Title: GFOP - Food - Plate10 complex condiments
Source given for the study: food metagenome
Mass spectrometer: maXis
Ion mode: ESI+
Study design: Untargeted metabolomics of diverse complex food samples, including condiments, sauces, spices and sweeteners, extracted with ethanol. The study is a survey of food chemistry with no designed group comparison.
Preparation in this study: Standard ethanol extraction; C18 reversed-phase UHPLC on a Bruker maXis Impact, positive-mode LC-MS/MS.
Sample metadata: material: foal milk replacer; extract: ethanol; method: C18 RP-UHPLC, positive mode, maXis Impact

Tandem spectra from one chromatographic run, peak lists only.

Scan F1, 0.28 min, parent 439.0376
- DOMINANT (over 60%): 365.105
- MINOR (5 to 25%): 96.921 98.919 366.108 381.079
- TRACE (up to 5%): 367.107 382.085

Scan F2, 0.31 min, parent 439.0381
- DOMINANT (over 60%): 365.106
- MINOR (5 to 25%): 96.921 98.919 366.107 381.081
- TRACE (up to 5%): 280.094 347.094 365.042

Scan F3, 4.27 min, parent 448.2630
- DOMINANT (over 60%): 445.204
- MAJOR (25 to 60%): 333.079 446.204
- MINOR (5 to 25%): 133.086
- TRACE (up to 5%): 89.060 144.078 335.088

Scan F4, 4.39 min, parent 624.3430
- DOMINANT (over 60%): 622.029
- MINOR (5 to 25%): 540.006
- TRACE (up to 5%): 393.971 475.993 477.989 558.016

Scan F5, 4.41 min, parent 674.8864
- DOMINANT (over 60%): 133.084
- MAJOR (25 to 60%): 89.060 177.109 239.071 261.123 287.152 305.157 331.171 393.209 437.226 455.140 481.254

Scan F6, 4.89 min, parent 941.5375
- DOMINANT (over 60%): 292.130 421.172 941.537
- MAJOR (25 to 60%): 136.075 181.098 441.308
- MINOR (5 to 25%): 169.132 197.127 211.144 231.170 258.109 293.130 310.216 324.231 422.174 617.298 730.380 730.954 731.456 825.957 826.459 882.998

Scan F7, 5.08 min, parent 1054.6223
- DOMINANT (over 60%): 647.341 1054.623
- MAJOR (25 to 60%): 136.075 199.180 227.176 292.132 421.172 441.306 518.298 534.253 648.343
- MINOR (5 to 25%): 183.147 231.171 258.108 390.241 422.178 442.306 843.467 939.043 939.543 956.548 996.076

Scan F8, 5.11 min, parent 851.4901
- DOMINANT (over 60%): 169.133 231.170 437.203 441.306
- MAJOR (25 to 60%): 183.149 211.144 324.225 338.135 409.208 438.208 550.290
- MINOR (5 to 25%): 86.097 197.131 232.175 410.213 517.815 551.292 607.314 617.345 631.347 711.396 735.906

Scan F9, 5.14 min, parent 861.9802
- DOMINANT (over 60%): 861.980
- MINOR (5 to 25%): 169.133 231.172 338.138 409.202 437.206 441.304 735.904
- TRACE (up to 5%): 86.096 183.146 211.142 341.180 438.202 442.308 550.289 615.865 736.421 741.947 742.432 792.958 812.450 812.948

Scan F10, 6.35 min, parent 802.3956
- DOMINANT (over 60%): 337.274
- MAJOR (25 to 60%): 220.036
- MINOR (5 to 25%): 338.278 466.128 556.303 557.309
- TRACE (up to 5%): 142.026 152.073 188.091 250.048 268.058 294.073 339.279 430.112 478.298 586.309 605.324 766.378 802.389

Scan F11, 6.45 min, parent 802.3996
- DOMINANT (over 60%): 337.274 556.305
- MAJOR (25 to 60%): 557.307
- MINOR (5 to 25%): 122.061 140.070 152.070 170.081 188.092 220.037 294.073 338.278 478.294 538.294 539.294 586.316 587.317 604.323 766.382 802.398
- TRACE (up to 5%): 350.143 558.308 784.391

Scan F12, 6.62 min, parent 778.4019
- DOMINANT (over 60%): 313.274 532.304
- MAJOR (25 to 60%): 152.070 533.309
- MINOR (5 to 25%): 140.070 184.073 188.091 220.035 294.072 314.277 454.288 514.294 515.295 562.313 580.323 742.373 760.390 778.398
- TRACE (up to 5%): 134.059 170.083 350.147 581.321

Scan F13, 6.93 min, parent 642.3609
- DOMINANT (over 60%): 339.290
- MAJOR (25 to 60%): 188.091 558.318
- MINOR (5 to 25%): 140.071 152.069 206.103 220.035 286.988 294.080 340.293 463.214 540.307 559.323 606.338
- TRACE (up to 5%): 134.061 170.078 473.192 541.327 560.326

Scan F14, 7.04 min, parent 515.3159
- DOMINANT (over 60%): 459.248
- MINOR (5 to 25%): 86.095 104.107 146.981 184.073 313.273 314.276 460.255
- TRACE (up to 5%): 459.178

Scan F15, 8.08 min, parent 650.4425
- DOMINANT (over 60%): 184.074
- MAJOR (25 to 60%): 309.280
- MINOR (5 to 25%): 89.059 133.088 185.078 310.284 650.440

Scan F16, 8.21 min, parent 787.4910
- DOMINANT (over 60%): 309.281 787.481
- MAJOR (25 to 60%): 184.076
- MINOR (5 to 25%): 89.061 133.087 310.285 721.446 765.471 784.475 784.982
- TRACE (up to 5%): 177.105 185.078 265.254 283.270 305.165 311.287 367.248 438.248 722.439

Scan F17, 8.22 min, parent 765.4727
- DOMINANT (over 60%): 309.282 765.469
- MAJOR (25 to 60%): 310.285
- MINOR (5 to 25%): 89.060 133.085 177.116 184.073 247.245 265.254 283.269 367.250 762.953
- TRACE (up to 5%): 284.264 305.157 437.243 481.253 621.493

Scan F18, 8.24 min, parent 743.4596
- DOMINANT (over 60%): 309.283 743.451
- MAJOR (25 to 60%): 599.511
- MINOR (5 to 25%): 89.061 133.089 155.066 184.075 283.268 310.284 337.281 569.402 600.516 739.784 740.132 740.445
- TRACE (up to 5%): 601.517

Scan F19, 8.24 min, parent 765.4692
- DOMINANT (over 60%): 309.282 765.467
- MAJOR (25 to 60%): 283.264 310.286
- MINOR (5 to 25%): 89.061 133.086 177.111 184.073 287.154 437.241 481.271 762.465 762.963

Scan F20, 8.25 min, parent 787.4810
- DOMINANT (over 60%): 309.282 787.482
- MAJOR (25 to 60%): 184.074
- MINOR (5 to 25%): 133.087 177.115 265.258 310.286 437.250 441.301 765.467

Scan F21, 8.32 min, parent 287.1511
- DOMINANT (over 60%): 201.058
- MAJOR (25 to 60%): 135.045
- MINOR (5 to 25%): 115.053 136.050 143.051 151.101 171.047 173.061 202.060

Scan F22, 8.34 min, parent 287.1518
- DOMINANT (over 60%): 201.058
- MAJOR (25 to 60%): 135.044
- MINOR (5 to 25%): 115.056 143.050 159.045 171.046 173.062 202.046 202.062

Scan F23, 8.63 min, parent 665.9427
- DOMINANT (over 60%): 309.285
- MAJOR (25 to 60%): 622.046
- MINOR (5 to 25%): 89.062 111.048 133.087 184.084 308.131 310.287 349.194 623.044

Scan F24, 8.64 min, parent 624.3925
- DOMINANT (over 60%): 622.042
- MINOR (5 to 25%): 540.018 624.389
- TRACE (up to 5%): 309.285 393.978 476.006 477.999 558.029

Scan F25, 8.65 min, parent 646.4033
- DOMINANT (over 60%): 646.404
- MAJOR (25 to 60%): 309.285
- MINOR (5 to 25%): 184.077 310.288
- TRACE (up to 5%): 89.062 133.086 481.279

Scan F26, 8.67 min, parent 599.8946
- DOMINANT (over 60%): 309.284
- MINOR (5 to 25%): 133.087 310.287
- TRACE (up to 5%): 89.063 97.104 99.047 111.045 123.121 135.119 265.258 311.287 435.226

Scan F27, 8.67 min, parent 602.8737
- DOMINANT (over 60%): 602.875
- MAJOR (25 to 60%): 309.283
- MINOR (5 to 25%): 310.288
- TRACE (up to 5%): 83.050 89.063 99.046 133.087 135.117 155.072 247.248 305.164 353.310 391.198 393.210 435.224 437.236 479.251 523.283 565.295 599.844

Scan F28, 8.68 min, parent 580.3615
- DOMINANT (over 60%): 580.360
- MAJOR (25 to 60%): 309.284
- MINOR (5 to 25%): 310.289
- TRACE (up to 5%): 89.062 99.046 109.103 111.045 119.084 121.103 123.118 133.089 135.122 177.114 265.257 311.291 393.212 435.240 437.244

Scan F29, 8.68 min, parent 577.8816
- DOMINANT (over 60%): 309.283
- MINOR (5 to 25%): 119.088 133.087 310.286
- TRACE (up to 5%): 89.061 95.088 99.046 109.103 133.067 177.117 263.128 265.258 311.287 347.176 435.227

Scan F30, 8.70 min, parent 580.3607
- DOMINANT (over 60%): 580.359
- MAJOR (25 to 60%): 309.283
- MINOR (5 to 25%): 310.287
- TRACE (up to 5%): 89.060 99.045 109.104 111.045 121.104 133.085 135.118 149.133 247.247 265.258 311.287 349.190 391.196 393.214 433.216 435.234 437.240 577.357

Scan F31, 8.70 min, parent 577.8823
- DOMINANT (over 60%): 309.283
- MINOR (5 to 25%): 310.287
- TRACE (up to 5%): 83.088 89.060 99.045 111.046 119.088 133.090 177.115 263.131 265.259 305.163 435.226 437.243

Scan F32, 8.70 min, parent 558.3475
- DOMINANT (over 60%): 558.347
- MAJOR (25 to 60%): 309.284
- MINOR (5 to 25%): 310.288
- TRACE (up to 5%): 95.088 111.045 121.104 133.088 149.135 265.252 311.294 391.195 555.335

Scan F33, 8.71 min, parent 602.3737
- DOMINANT (over 60%): 309.284 602.372
- MINOR (5 to 25%): 89.063 133.090 310.286
- TRACE (up to 5%): 309.225 349.194

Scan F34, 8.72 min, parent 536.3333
- DOMINANT (over 60%): 536.332
- MAJOR (25 to 60%): 309.284
- MINOR (5 to 25%): 310.288
- TRACE (up to 5%): 81.070 89.060 97.102 109.104 121.101 133.087 149.131 155.075 247.246 305.153 311.290 347.170 435.229 479.256 521.261

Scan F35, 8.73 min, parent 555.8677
- DOMINANT (over 60%): 309.284
- MINOR (5 to 25%): 135.120 310.288
- TRACE (up to 5%): 89.064 95.087 111.046 121.102 133.088 265.255 309.237 347.178 393.215 481.281 553.261

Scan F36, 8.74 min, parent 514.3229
- DOMINANT (over 60%): 514.319
- MAJOR (25 to 60%): 309.284
- MINOR (5 to 25%): 310.287
- TRACE (up to 5%): 89.059 97.103 121.104 133.086 155.068 266.263 311.290

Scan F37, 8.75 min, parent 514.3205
- DOMINANT (over 60%): 514.317
- MAJOR (25 to 60%): 309.284
- MINOR (5 to 25%): 133.087 310.284
- TRACE (up to 5%): 89.062 135.117 247.250 511.307

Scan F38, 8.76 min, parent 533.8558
- DOMINANT (over 60%): 309.283
- MAJOR (25 to 60%): 310.288
- MINOR (5 to 25%): 89.061 133.083
- TRACE (up to 5%): 97.104 121.104 144.076 149.134 177.117 349.189

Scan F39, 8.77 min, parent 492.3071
- DOMINANT (over 60%): 492.307
- MAJOR (25 to 60%): 309.283
- MINOR (5 to 25%): 121.105 135.118 310.286 433.498 489.303 489.796

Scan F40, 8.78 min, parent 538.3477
- DOMINANT (over 60%): 538.350
- MAJOR (25 to 60%): 309.284
- MINOR (5 to 25%): 310.285 536.332 536.835
- TRACE (up to 5%): 89.063 133.091 144.080 177.117 311.291 393.216 437.249

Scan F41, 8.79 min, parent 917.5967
- DOMINANT (over 60%): 917.595
- MINOR (5 to 25%): 309.284 310.288
- TRACE (up to 5%): 89.060 133.086 243.130 311.291 896.615 913.648 914.659

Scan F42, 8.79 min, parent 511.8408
- DOMINANT (over 60%): 309.284
- MAJOR (25 to 60%): 310.286
- MINOR (5 to 25%): 133.089
- TRACE (up to 5%): 121.101

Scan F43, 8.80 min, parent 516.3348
- DOMINANT (over 60%): 309.283 516.336
- MINOR (5 to 25%): 107.088 310.285 514.323 514.817
- TRACE (up to 5%): 265.263 283.274 393.211 397.238

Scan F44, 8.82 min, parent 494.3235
- DOMINANT (over 60%): 309.283 494.322
- MAJOR (25 to 60%): 310.289
- MINOR (5 to 25%): 492.813

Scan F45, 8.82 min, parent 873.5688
- DOMINANT (over 60%): 873.569
- MINOR (5 to 25%): 309.282 310.285
- TRACE (up to 5%): 89.062 133.089 184.077 311.291 599.512

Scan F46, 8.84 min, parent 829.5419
- DOMINANT (over 60%): 829.541
- MINOR (5 to 25%): 184.076 309.285 573.495
- TRACE (up to 5%): 310.283 395.285 574.506

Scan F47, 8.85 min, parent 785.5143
- DOMINANT (over 60%): 785.515
- MINOR (5 to 25%): 184.076
- TRACE (up to 5%): 184.044 185.079 186.083 309.285 310.284 311.291

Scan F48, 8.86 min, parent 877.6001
- DOMINANT (over 60%): 877.600
- MINOR (5 to 25%): 309.284 310.286 874.569
- TRACE (up to 5%): 133.089 184.074 203.055 283.022 311.289 583.410 599.509 600.525 741.488 818.547 873.569 873.647 874.666 875.576

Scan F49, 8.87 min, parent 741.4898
- DOMINANT (over 60%): 741.487
- MINOR (5 to 25%): 184.078 599.515 600.514
- TRACE (up to 5%): 306.281 309.284 601.521

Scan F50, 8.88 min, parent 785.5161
- DOMINANT (over 60%): 184.075 309.284 785.518
- MINOR (5 to 25%): 133.085 185.080 310.289
- TRACE (up to 5%): 146.984 311.298 781.574 782.563

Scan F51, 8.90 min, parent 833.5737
- DOMINANT (over 60%): 833.572
- MINOR (5 to 25%): 309.285 310.287 573.496 574.501 830.546
- TRACE (up to 5%): 109.102 133.087 134.093 184.076 311.289 575.497 829.539 830.472 831.553

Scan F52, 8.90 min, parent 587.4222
- DOMINANT (over 60%): 587.422
- MINOR (5 to 25%): 558.020
- TRACE (up to 5%): 584.396

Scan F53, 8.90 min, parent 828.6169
- DOMINANT (over 60%): 309.283
- MINOR (5 to 25%): 133.089 184.075 310.286 573.493 828.615
- TRACE (up to 5%): 177.111 311.293 335.300 353.305 811.593

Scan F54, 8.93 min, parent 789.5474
- DOMINANT (over 60%): 789.546
- MINOR (5 to 25%): 184.076 309.283 310.287 785.514 786.519
- TRACE (up to 5%): 133.089 311.293 603.539 787.520

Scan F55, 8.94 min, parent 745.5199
- DOMINANT (over 60%): 745.518
- MINOR (5 to 25%): 184.076 742.492
- TRACE (up to 5%): 185.081 309.285 310.285 600.525 601.521 728.535 743.489

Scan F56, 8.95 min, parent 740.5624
- DOMINANT (over 60%): 309.282
- MAJOR (25 to 60%): 599.514
- MINOR (5 to 25%): 177.114 184.076 310.287 353.313 600.517 740.562
- TRACE (up to 5%): 89.061 133.086 306.285 311.292 597.488 723.536

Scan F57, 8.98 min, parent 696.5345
- DOMINANT (over 60%): 309.284
- MINOR (5 to 25%): 89.060 184.079 310.285
- TRACE (up to 5%): 597.492

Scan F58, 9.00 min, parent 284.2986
- DOMINANT (over 60%): 284.299
- MINOR (5 to 25%): 102.092 115.057 135.046 143.050 201.058
- TRACE (up to 5%): 88.076 112.081 116.110 117.110 151.098 159.047 171.047 173.061 186.185 202.058

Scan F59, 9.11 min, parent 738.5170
- DOMINANT (over 60%): 381.303
- MAJOR (25 to 60%): 382.306 597.496
- MINOR (5 to 25%): 184.076 598.498 599.509 600.511
- TRACE (up to 5%): 109.105 317.251 337.280 381.221

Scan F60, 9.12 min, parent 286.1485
- DOMINANT (over 60%): 135.047 201.057
- MAJOR (25 to 60%): 171.047 284.299
- MINOR (5 to 25%): 115.056 138.094 143.050 159.048 202.061 286.146
- TRACE (up to 5%): 144.052 172.049 173.062

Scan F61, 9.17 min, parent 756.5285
- DOMINANT (over 60%): 597.496
- MAJOR (25 to 60%): 598.499
- MINOR (5 to 25%): 135.119 184.075 261.225 317.252 599.509
- TRACE (up to 5%): 81.071 133.104 264.245 304.265 337.283 423.353 738.526 739.534 753.533

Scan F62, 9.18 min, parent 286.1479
- DOMINANT (over 60%): 201.058
- MAJOR (25 to 60%): 135.046
- MINOR (5 to 25%): 115.054 143.051 159.047 171.046 173.061 202.060 284.300 286.148
- TRACE (up to 5%): 112.076 117.069 151.100

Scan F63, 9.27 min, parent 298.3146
- DOMINANT (over 60%): 298.315
- MINOR (5 to 25%): 102.093 256.266
- TRACE (up to 5%): 116.107 257.271
